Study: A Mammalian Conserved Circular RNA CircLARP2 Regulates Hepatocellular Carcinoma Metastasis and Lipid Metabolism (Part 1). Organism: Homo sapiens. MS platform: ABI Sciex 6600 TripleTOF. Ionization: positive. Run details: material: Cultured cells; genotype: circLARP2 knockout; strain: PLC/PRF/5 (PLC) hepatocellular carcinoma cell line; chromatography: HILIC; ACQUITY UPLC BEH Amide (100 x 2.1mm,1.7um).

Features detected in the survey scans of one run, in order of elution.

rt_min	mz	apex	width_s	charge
5.46	785.477	6.5e3	7	-
5.46	472.997	5.5e3	12	-
5.46	1042.958	5.4e3	5	1
5.46	1072.492	3.6e3	8	-
5.46	961.459	3.4e3	7	-
5.46	508.987	3.0e3	12	-
5.46	254.982	3.0e3	7	-
5.47	144.984	1.4e4	11	-
5.47	497.965	8.5e3	8	-
5.47	919.958	8.3e3	7	-
5.47	1136.945	7.6e3	8	1
5.47	878.959	6.4e3	7	1
5.47	703.472	5.9e3	7	-
5.47	1001.963	5.6e3	7	2
5.47	1124.963	4.1e3	6	2
5.47	613.984	3.4e3	13	-
5.47	1084.468	3.1e3	7	-
5.47	1046.962	2.9e3	8	-
5.47	575.974	2.7e3	5	-
5.47	614.983	2.6e3	11	-
5.47	590.991	2.6e3	12	-
5.48	972.940	9.1e3	7	1
5.48	714.950	7.9e3	5	-
5.48	1054.944	7.1e3	6	1
5.48	837.956	6.6e3	6	2
5.48	531.984	6.3e3	10	-
5.48	744.474	6.0e3	7	-
5.48	919.967	5.9e3	7	-
5.48	580.466	5.0e3	7	2
5.48	1042.970	4.9e3	7	1
5.48	282.976	4.7e3	9	-
5.48	621.470	4.6e3	8	-
5.48	539.470	4.3e3	5	-
5.48	964.956	3.9e3	7	-
5.48	800.946	3.8e3	9	-
5.48	244.953	3.7e3	12	-
5.48	710.959	3.7e3	5	-
5.48	636.944	3.3e3	8	-
5.48	742.960	3.1e3	7	-
5.48	592.452	3.0e3	5	-
5.48	920.461	2.9e3	6	-
5.48	1095.946	2.9e3	5	-
5.48	879.453	2.8e3	5	-
5.48	616.974	2.8e3	3	-
5.48	674.453	2.8e3	5	-
5.48	751.959	2.6e3	6	-
5.49	890.936	1.2e4	5	1
5.49	796.954	9.2e3	5	-
5.49	578.957	8.6e3	4	-
5.49	673.952	8.5e3	6	-
5.49	755.955	8.4e3	7	1
5.49	550.946	6.7e3	6	-
5.49	509.946	6.1e3	6	-
5.49	662.474	5.9e3	6	-
5.49	849.938	5.2e3	5	1
5.49	144.046	5.1e3	24	-
5.49	120.966	5.0e3	13	-
5.49	718.946	4.1e3	7	-
5.49	797.461	4.0e3	4	-
5.49	931.938	3.7e3	5	-
5.49	914.895	3.7e3	3	-
5.49	882.951	3.6e3	7	-
5.49	660.965	3.5e3	7	-
5.49	1013.941	3.2e3	5	-
5.49	804.945	3.2e3	3	-
5.49	715.451	2.8e3	5	2
5.49	490.964	2.8e3	11	-
5.49	669.960	2.8e3	7	-
5.49	874.963	2.7e3	6	-
5.49	1177.950	2.6e3	5	-
5.49	681.936	2.6e3	3	-
5.49	1078.902	2.5e3	4	-
5.49	943.923	2.4e3	3	-
5.49	370.042	2.3e3	7	-
5.50	726.933	2.1e4	6	1
5.50	644.929	2.0e4	5	1
5.50	808.935	1.7e4	6	1
5.50	562.925	1.4e4	5	1
5.50	480.922	9.5e3	5	-
5.50	591.948	8.6e3	5	-
5.50	632.949	8.1e3	5	2
5.50	366.971	6.8e3	5	-
5.50	767.933	4.6e3	4	-
5.50	521.927	4.6e3	4	-
5.50	546.953	4.6e3	5	-
5.50	685.930	4.5e3	4	-
5.50	603.926	4.0e3	5	-
5.50	344.982	3.8e3	7	-
5.50	628.955	3.6e3	5	-
5.50	468.942	3.1e3	4	-
5.50	996.902	2.7e3	4	-
5.50	602.920	2.6e3	3	-
5.51	192.099	1.5e4	4	-
5.51	122.070	8.8e3	11	-
5.51	332.949	7.4e3	6	-
5.51	496.952	7.1e3	7	-
5.51	398.920	7.0e3	5	-
5.51	208.073	6.4e3	4	-
5.51	832.897	6.2e3	5	-
5.51	316.918	5.9e3	4	-
